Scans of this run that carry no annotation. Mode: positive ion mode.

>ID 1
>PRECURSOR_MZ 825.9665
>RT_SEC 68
mass      Int.
===================
236.9557  7
245.8905  7
248.8874  4
261.9023  4
263.8989  5
275.8987  4
290.9228  5
314.9082  4
328.9514  6
353.0988  5
355.9063  5
381.8309  5
435.8542  5
449.9128  6
459.0058  4
482.8180  4
527.8604  6
534.0267  4
545.0964  6
545.9651  4
547.9423  5
581.9305  10
582.9259  6
656.8896  5
693.9437  9
700.7806  5
702.7313  4
732.7612  6
740.8253  4
765.6904  6
767.1440  6
769.0200  5
821.0516  6
822.0258  12
823.0358  5
825.9647  100

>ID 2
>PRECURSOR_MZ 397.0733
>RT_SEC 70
mass      Int.
===================
106.0216  5
121.0660  5
127.0377  12
137.0655  4
178.9990  4
184.0034  3
191.0731  4
216.0314  4
220.9950  4
224.9857  4
227.0441  5
228.0359  3
229.0406  2
233.1120  4
237.0611  3
253.0293  4
257.0284  3
260.1033  3
260.1725  4
261.0608  4
271.0433  12
280.0079  2
306.9932  4
311.0515  3
311.0807  10
312.0004  5
320.8943  4
336.0945  3
337.1030  14
349.1041  4
353.0252  3
353.0893  3
360.9678  7
368.9392  5
378.8796  3
397.0708  100

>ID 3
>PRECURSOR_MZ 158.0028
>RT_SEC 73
mass      Int.
===================
96.9967   15
97.9715   15
106.9940  82
107.9948  22
116.0767  24
116.9753  32
125.0011  86
128.9290  13
128.9477  15
133.9769  68
134.9893  14
141.9583  16
142.9842  66
147.0274  23
148.0150  18
152.9926  16
158.0023  100

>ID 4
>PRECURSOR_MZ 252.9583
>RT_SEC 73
mass      Int.
===================
86.0989   9
98.0595   10
105.0370  7
107.0906  10
152.9570  9
152.9832  5
183.9075  7
184.9688  11
198.9270  13
201.0099  7
209.0527  10
211.9270  10
215.9251  13
216.9390  11
217.9822  9
230.0870  13
231.9481  12
234.9499  100
234.9856  8
235.9321  7
236.9469  12
237.9365  10
242.9400  10
251.0519  8

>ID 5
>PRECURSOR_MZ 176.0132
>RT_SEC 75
mass      Int.
===================
84.9579   95
92.9515   51
114.9744  51
125.0034  72
130.9564  54
134.9406  56
138.9630  38
148.9749  64
152.9288  51
152.9493  59
156.9627  77
158.0016  100
159.9671  44
161.0804  64
164.0202  77
166.9848  56
176.0143  85

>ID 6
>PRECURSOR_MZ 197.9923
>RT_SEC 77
mass      Int.
===================
84.9614   8
106.9918  12
118.9737  8
134.9345  9
135.0453  13
135.9184  8
135.9451  9
140.9576  8
152.9550  9
156.9647  13
158.9665  10
174.9366  8
174.9730  100
175.1484  5
175.9698  8
176.0069  23
176.9751  17
179.0625  7
192.9868  14
194.9463  17

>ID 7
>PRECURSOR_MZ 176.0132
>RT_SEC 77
mass      Int.
===================
99.0458   41
101.0310  59
106.9915  100
138.9524  48
150.0123  37
154.0025  52
156.9625  43
156.9786  56
168.9618  28
176.0127  98

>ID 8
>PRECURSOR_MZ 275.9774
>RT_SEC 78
mass      Int.
===================
84.9613   11
147.0432  14
156.9731  12
172.0778  11
183.9113  13
199.9275  8
200.9294  15
216.9348  24
216.9585  11
218.9550  12
224.9886  14
230.1000  21
233.9143  9
234.9513  100
235.9195  12
242.0365  11
247.9275  19
248.9332  10
252.9565  38
253.9624  20
254.9485  9
257.9426  12
257.9652  19
258.9633  6
259.1216  13
260.9216  16

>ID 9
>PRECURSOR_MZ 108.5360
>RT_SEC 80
mass      Int.
===================
78.9948   21
80.9615   21
87.0059   77
96.0094   100
99.9486   31
105.0169  23
106.0086  23

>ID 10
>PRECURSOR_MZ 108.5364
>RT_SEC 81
mass      Int.
===================
85.9857   19
87.0037   79
95.0135   20
96.0098   100

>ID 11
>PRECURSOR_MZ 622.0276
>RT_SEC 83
mass      Int.
===================
165.9471  7
167.0680  6
177.0491  6
179.0678  4
210.9260  4
212.0346  7
212.9134  10
228.9310  4
229.9187  6
236.8886  5
246.9134  7
248.9210  6
272.9492  5
285.9433  4
373.9576  9
392.3391  6
393.9467  5
417.1135  7
418.9635  5
427.0230  9
447.0895  8
458.8094  5
476.0019  7
478.1145  5
490.4333  5
493.9914  5
495.7099  5
511.3381  5
518.0068  5
538.0022  5
540.0101  10
542.7277  5
586.0864  7
602.0394  4
606.2617  7
622.0268  100

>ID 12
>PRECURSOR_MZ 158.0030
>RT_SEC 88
mass      Int.
===================
90.9468   10
97.0039   9
106.9914  66
108.9994  10
116.9750  4
125.0007  100
125.9670  15
131.9745  7
133.9547  13
133.9765  12
134.9797  13
136.9802  9
141.9570  15
142.9867  17
144.8290  4
146.9509  6
148.0170  17
152.9935  22
158.0028  22

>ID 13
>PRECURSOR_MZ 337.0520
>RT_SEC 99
mass      Int.
===================
105.0108  8
105.0329  7
140.0702  8
169.9649  10
174.9380  11
191.1526  7
205.0145  9
236.9987  8
237.0302  9
237.9962  10
244.9916  9
248.1985  7
258.9001  8
269.9184  5
273.0854  10
276.9088  30
283.0870  5
290.8936  9
290.9483  8
291.8817  7
294.9152  8
296.0867  8
299.9678  5
308.8683  7
312.9313  15
315.8724  9
319.9414  7
327.9422  9
335.2069  10
337.0486  100

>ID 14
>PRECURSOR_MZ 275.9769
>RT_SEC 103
mass      Int.
===================
84.9589   6
146.0705  7
147.0442  7
177.0095  8
189.0181  12
193.9753  10
198.9290  11
213.9231  7
216.9407  11
216.9712  15
217.0068  14
217.0734  7
217.9421  9
224.0563  7
228.0644  9
228.9610  7
229.0753  8
230.0711  7
234.9529  100
235.0972  10
235.9570  11
237.8478  7
242.9246  11
242.9812  6
245.0723  8
246.9156  7
252.7231  13
252.9627  56
254.0947  14
254.9518  10
257.9697  35
258.0746  8
258.9681  9
259.0927  7
259.9576  7
261.0211  7

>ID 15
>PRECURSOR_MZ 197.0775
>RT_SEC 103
mass      Int.
===================
83.0099   6
91.0577   10
106.9866  7
123.0431  11
150.0644  8
153.0532  7
156.9697  7
158.0037  9
167.0397  16
170.0214  16
171.0849  10
174.9462  7
174.9736  100
175.1963  5
175.9690  8
176.0146  14
181.0453  14
192.9839  14
197.0756  27

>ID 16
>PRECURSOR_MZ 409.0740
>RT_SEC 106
mass      Int.
===================
89.0372   5
105.0185  4
113.0952  4
137.0554  4
137.9893  4
141.0896  5
145.0299  21
147.0421  4
149.0615  7
150.0641  4
159.1031  4
167.0711  5
177.0511  29
178.0600  12
186.0910  5
199.0362  30
200.0388  11
201.0473  4
215.0197  12
217.0511  4
226.1518  4
227.0664  4
228.0841  4
233.0278  47
277.1169  4
284.0157  4
291.0263  5
299.1162  6
314.9980  4
350.0850  5
355.8727  5
365.9856  5
370.8202  4
382.0925  5
395.0629  4
409.0786  100

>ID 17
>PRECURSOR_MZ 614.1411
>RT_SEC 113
mass      Int.
===================
325.0742  23
348.0667  16
375.0339  14
379.0813  44
385.0751  16
391.0793  25
399.0382  21
405.0459  15
411.1914  15
425.0976  17
429.0458  25
431.0706  18
440.0824  14
443.4783  21
447.0540  37
454.0590  15
457.1119  16
459.0585  27
471.0645  15
472.0672  15
497.0458  14
497.1119  42
509.0878  14
527.0312  20
527.1100  28
531.0774  20
532.0884  16
536.5953  15
543.0774  16
563.1266  24
577.1559  21
581.1272  28
595.1609  24
599.1376  100
600.1451  22
614.1497  60

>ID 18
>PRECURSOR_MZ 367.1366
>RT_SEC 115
mass      Int.
===================
85.0272   5
123.9810  5
127.0060  6
145.0242  6
147.0468  5
161.1037  8
175.0259  8
180.0626  5
181.0898  6
201.1226  5
203.0549  5
207.0689  8
222.9378  5
248.0940  5
256.0901  5
257.7379  6
258.0145  5
263.1238  20
264.1287  14
268.9729  5
274.9308  4
288.9260  5
294.2436  8
296.1259  5
300.9031  10
305.1140  6
312.9262  5
320.0742  5
323.8736  13
324.2862  4
325.0606  10
338.1716  5
361.1385  8
364.9147  6
365.1380  21
367.1316  100

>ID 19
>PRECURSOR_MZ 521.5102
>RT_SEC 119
mass      Int.
===================
97.0280   19
145.0292  19
159.1174  12
161.0835  13
163.9821  17
177.0582  17
195.0654  21
210.9981  13
239.0571  15
260.0439  15
268.0968  12
285.9554  13
320.9851  19
339.3601  16
339.9477  20
356.9650  16
395.4877  16
408.4850  17
433.3857  12
433.9365  14
453.9608  12
457.9492  12
458.5286  16
461.1359  14
489.2017  14
491.0051  14
498.4954  86
498.9967  15
504.8877  12
507.5016  100
507.9806  14
509.9620  13
512.0784  12
519.0009  13
519.1769  39
519.2489  16

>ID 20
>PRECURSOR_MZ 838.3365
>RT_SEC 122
mass      Int.
===================
197.0993  9
225.0985  4
240.1052  5
269.1506  8
285.1376  7
299.0989  5
304.1195  5
312.0959  6
324.1418  8
334.8861  5
340.1210  4
372.1768  9
378.1330  6
385.2012  5
388.1562  14
395.0727  5
436.9292  5
509.0667  6
540.0982  4
561.5263  6
571.9489  5
597.4294  6
647.1489  5
673.2417  4
691.2791  7
751.3201  8
775.1334  5
777.1221  7
807.7314  6
807.9403  6
808.3583  5
810.3405  10
811.3455  5
820.3111  8
836.0280  5
838.3358  100

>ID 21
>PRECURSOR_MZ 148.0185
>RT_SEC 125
mass      Int.
===================
97.0065   16
105.0272  17
124.9572  12
129.9980  21
130.0142  24
131.0131  30
148.0172  100

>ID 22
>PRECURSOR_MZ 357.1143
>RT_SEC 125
mass      Int.
===================
81.0326   11
97.0287   11
124.1202  10
145.0258  8
147.0460  9
153.0557  9
172.8693  8
173.1338  10
195.0777  11
197.1188  13
204.0585  20
207.0505  9
211.0291  11
225.8723  8
233.0702  14
245.0518  8
246.0627  13
260.0427  8
271.9195  11
272.0197  9
279.0685  10
281.0233  13
288.9265  16
289.0526  8
297.1660  11
304.9187  11
307.0660  11
314.0478  9
319.0991  10
329.0536  9
337.1027  10
338.8668  13
339.8943  12
341.1517  9
355.0896  9
357.1161  100

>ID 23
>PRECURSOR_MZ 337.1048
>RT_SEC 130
mass      Int.
===================
81.0686   3
91.0538   21
97.0235   4
105.0191  7
116.9831  4
127.0384  29
129.0211  7
138.0670  5
141.0176  4
145.0677  3
158.9968  3
159.0283  3
204.0445  4
212.0232  3
213.0467  3
215.1301  3
231.0501  10
237.1139  4
246.0884  3
249.1096  3
254.1072  4
278.9751  6
280.0789  3
280.1305  4
289.0768  4
294.9194  13
295.9184  7
297.3305  3
305.0049  3
306.1008  4
312.9254  3
314.0992  4
319.0917  10
320.0857  4
322.1123  3
337.1038  100

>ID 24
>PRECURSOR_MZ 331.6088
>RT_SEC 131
mass      Int.
===================
98.9754   19
116.9876  11
121.0639  9
131.0838  6
133.0488  6
149.0578  28
150.0589  22
158.9920  19
167.0714  11
169.0785  12
177.0011  6
177.9946  6
189.0050  6
195.0128  7
203.0294  7
214.0446  7
239.0740  6
242.9189  9
248.0324  8
249.1048  10
249.1322  7
267.0114  6
268.9867  8
269.0775  10
274.0123  6
299.0437  7
307.1032  9
307.8900  8
311.0806  19
312.7909  8
313.9284  6
314.1176  7
315.0854  7
320.1056  100
321.1087  10
329.1115  86

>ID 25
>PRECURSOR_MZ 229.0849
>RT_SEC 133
mass      Int.
===================
107.0891  5
131.0467  5
135.1199  4
142.0101  5
144.0578  4
146.9556  4
157.0625  5
159.0440  6
160.0466  4
167.1743  4
171.0738  4
173.0943  4
174.9849  5
175.0355  10
176.9819  4
181.9459  3
182.9838  4
185.0556  6
186.0644  5
186.9496  4
186.9778  4
187.0393  4
187.0647  6
187.0794  5
188.0294  4
189.0500  3
201.0366  5
202.0524  3
204.0536  5
204.9606  4
209.9785  6
213.0582  11
214.0586  6
229.0881  100

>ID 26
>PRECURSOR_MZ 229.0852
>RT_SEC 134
mass      Int.
===================
93.0673   3
97.9686   4
116.9902  5
119.0373  3
130.0766  3
135.1136  14
149.0597  6
153.1196  3
157.0926  4
160.9802  4
161.0172  3
162.9850  5
163.9228  4
163.9442  4
169.0532  4
173.0563  3
173.9823  3
174.9634  3
175.0370  14
181.9544  6
183.0740  5
185.0601  4
186.9675  3
187.0306  5
191.0187  7
193.1247  5
197.0569  4
198.9417  5
204.9601  5
208.0722  4
213.0508  13
219.0164  3
220.9985  3
229.0826  100

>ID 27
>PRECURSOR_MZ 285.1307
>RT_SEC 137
mass      Int.
===================
97.0660   2
98.9779   4
145.1069  3
151.0424  5
161.0173  3
185.0427  5
218.9589  3
220.0563  3
227.0605  3
227.9647  3
233.0594  4
249.1454  5
249.9253  3
256.1100  2
258.0824  6
262.9504  3
263.0050  6
263.0643  5
263.9608  4
269.9191  4
273.0280  2
285.1304  100

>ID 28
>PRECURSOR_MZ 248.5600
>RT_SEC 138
mass      Int.
===================
84.9583   5
124.9871  8
125.9946  4
126.9688  4
127.0330  6
134.8328  5
141.0527  4
143.0002  20
151.0397  100
152.0429  10
152.9878  5
161.0137  30
174.9810  7
179.0215  7
181.0476  6
181.1006  6
184.0225  7
185.0161  12
193.0391  5
201.0071  7
201.9481  7
203.0188  21
214.0264  5
215.0703  5
219.1017  5
220.9686  5
221.0018  5
221.0316  9
222.0342  5
237.0525  14
237.1072  5
237.2752  9
244.0434  5
245.0267  4
246.0575  40
247.0584  5

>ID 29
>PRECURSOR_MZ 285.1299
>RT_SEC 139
mass      Int.
===================
81.0117   4
84.9621   5
119.1449  5
124.9917  6
141.0447  4
143.0029  17
146.0981  5
147.0381  4
153.0523  10
161.0120  4
171.0677  8
177.0096  4
179.0210  8
180.9261  4
181.0480  100
182.0468  5
185.0164  5
203.0213  36
220.9406  4
221.0244  6
241.0480  4
243.7602  7
245.0291  4
252.0171  4
252.0564  55
252.2582  4
252.8731  5
254.0405  4
259.0535  4
260.9472  6
261.0613  52
262.9839  4
264.0684  8
283.1296  5
283.2861  4
285.1264  12

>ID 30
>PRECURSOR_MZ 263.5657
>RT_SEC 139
mass      Int.
===================
88.8812   7
106.0386  6
114.9714  5
124.9945  14
125.0576  7
138.0291  6
142.9708  6
143.0019  13
144.0080  6
146.9951  4
153.0509  5
157.0400  5
159.0339  5
161.0100  17
164.0755  4
177.0562  5
181.0495  100
182.0520  5
185.0047  7
190.0471  6
199.0638  6
203.0275  14
204.0289  6
207.0044  4
220.9077  5
221.0324  8
223.0596  5
227.0513  6
229.0812  4
233.0642  9
252.0612  28
252.7994  5
253.0497  8
253.9358  5
261.0649  31
262.0630  10

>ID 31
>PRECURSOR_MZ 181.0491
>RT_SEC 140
mass      Int.
===================
84.9588   8
98.0380   8
110.0263  6
113.9618  26
115.9826  9
121.0653  7
135.0811  6
138.0640  6
140.9680  7
141.9545  9
149.0533  7
166.9997  6
170.9604  9
174.9853  19
176.0850  9
177.1188  4
181.0494  100

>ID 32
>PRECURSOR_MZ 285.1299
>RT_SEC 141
mass      Int.
===================
118.9499  6
140.1166  8
161.0298  6
175.0616  7
181.0486  12
185.0120  8
186.0522  5
187.1138  9
206.9847  7
215.0050  5
227.8872  10
233.0739  12
240.9166  6
242.9375  5
244.0744  6
244.9391  14
251.0768  4
254.0561  3
256.9692  6
257.0724  8
259.0546  6
261.0716  6
261.9232  4
263.0189  9
265.1353  4
269.1589  10
283.1832  6
285.1302  100

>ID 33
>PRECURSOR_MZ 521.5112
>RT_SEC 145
mass      Int.
===================
85.0281   17
149.0180  10
151.0440  11
186.9490  12
200.9947  10
207.0648  10
223.0930  10
229.0829  14
252.2065  13
257.9162  10
293.1338  11
313.9979  9
314.0927  13
321.9342  11
325.1090  10
337.1062  15
347.0828  15
404.8032  13
453.9567  12
455.9023  15
460.8002  10
461.2444  15
464.8543  11
467.0745  15
469.0583  10
471.9696  15
477.0789  10
477.4770  10
498.4932  20
500.8548  14
506.1617  11
507.4974  100
510.0073  33
510.5900  10
516.5024  21
518.9938  11

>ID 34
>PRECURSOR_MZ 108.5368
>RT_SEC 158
mass      Int.
===================
86.0075   14
87.0082   65
87.0389   27
96.0095   100
105.0154  16

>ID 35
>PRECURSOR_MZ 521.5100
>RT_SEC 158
mass      Int.
===================
146.0651  10
165.1241  11
181.0574  13
185.0553  11
186.9922  13
195.0987  11
201.0518  10
205.0171  10
207.0638  12
241.0507  11
244.0701  13
275.3318  13
281.1058  12
298.0859  14
306.0541  13
331.0388  13
340.0845  10
359.8708  10
361.0921  53
372.0939  10
400.1526  15
402.1507  12
427.3504  10
433.9647  13
435.9383  19
490.3229  14
498.4918  36
499.0027  18
507.4995  100
508.0086  22
508.4972  10
509.4960  11
509.9968  24
518.8102  11
519.0192  15
519.1094  20

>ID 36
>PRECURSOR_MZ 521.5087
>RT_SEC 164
mass      Int.
===================
85.0295   21
152.0314  23
162.0680  17
175.0387  27
201.0599  37
207.0659  51
208.0686  31
263.0720  17
288.8641  17
292.1115  17
299.9153  20
304.0733  20
305.0774  25
306.0812  17
325.1094  50
326.1123  23
337.1045  21
355.1156  35
356.1246  22
357.1118  19
357.1385  20
360.6542  19
361.0888  19
395.9959  23
404.4891  17
420.8396  16
438.9854  21
486.1967  16
490.5605  23
496.1444  19
498.5051  27
502.1723  36
507.4940  100
508.0050  22
519.1866  18
519.2064  22

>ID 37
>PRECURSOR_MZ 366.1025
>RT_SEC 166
mass      Int.
===================
85.0282   3
124.9897  4
143.0017  4
153.0177  24
170.9981  5
175.0376  4
177.0541  25
179.0314  3
185.0113  4
201.0095  7
203.0213  3
207.0649  7
219.0163  13
237.0272  12
301.0711  3
303.0855  59
304.0892  6
325.0758  74
325.3077  3
326.0791  7
334.0807  68
335.0816  5
341.0355  3
343.0862  100
344.0861  8
355.0935  3
359.0432  5

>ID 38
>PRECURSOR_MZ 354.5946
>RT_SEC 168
mass      Int.
===================
124.0485  10
129.0526  14
153.0166  10
157.9712  10
159.8889  12
160.0069  10
160.9673  13
163.0334  12
175.0413  18
177.0555  32
189.0055  12
189.0273  12
197.0325  9
198.0393  11
201.0508  34
202.0652  10
218.0744  12
245.0268  12
262.0702  17
266.1029  10
276.0809  13
277.0811  13
298.0865  10
303.0867  31
311.0866  14
317.0323  10
317.0859  10
323.0233  16
325.0771  54
326.0867  10
334.0910  53
335.0829  15
336.8994  10
337.1113  17
342.0293  13
343.0866  100

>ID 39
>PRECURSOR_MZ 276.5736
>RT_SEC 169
mass      Int.
===================
91.0527   8
119.0475  14
136.0079  10
143.0007  16
147.0357  18
158.9866  9
175.0371  21
177.0061  15
182.9948  9
184.0333  9
198.9303  18
200.0545  11
200.9425  9
203.0251  33
207.0641  100
208.0700  17
213.0383  16
221.0331  14
222.0464  36
224.0451  13
229.9927  15
231.0477  17
234.9508  93
235.9476  8
236.9510  10
245.0280  13
247.0531  11
250.9500  11
252.9632  41
253.9589  11
254.9494  10
256.0607  89
257.0797  8
257.9694  27
262.0505  11
265.0601  29

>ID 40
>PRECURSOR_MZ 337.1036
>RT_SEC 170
mass      Int.
===================
97.0284   5
111.0794  4
117.0343  4
125.8756  5
158.9582  4
161.0151  5
166.0160  4
167.0208  3
169.1068  4
177.0480  10
189.0220  3
189.0521  3
197.0429  3
207.0660  10
209.0481  4
223.0658  4
236.9630  4
242.0425  4
242.8737  4
266.1197  4
273.8503  5
275.0733  5
276.9096  7
280.0561  4
290.8849  4
294.9223  13
303.2123  4
308.9079  5
312.9003  4
312.9353  8
317.9289  6
320.2058  4
329.9416  5
334.8152  6
335.0715  3
337.1051  100

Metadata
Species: Citrus sinensis
MS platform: maXis 4G
Preparation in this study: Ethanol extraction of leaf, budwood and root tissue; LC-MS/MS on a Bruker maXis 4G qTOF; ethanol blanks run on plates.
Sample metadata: extract: ethanol; setting: orchard grove; disease rating: 1; material: Budwood; health: Survivor; strain: Hamlin scion; genotype: rootstock Swingle
Study: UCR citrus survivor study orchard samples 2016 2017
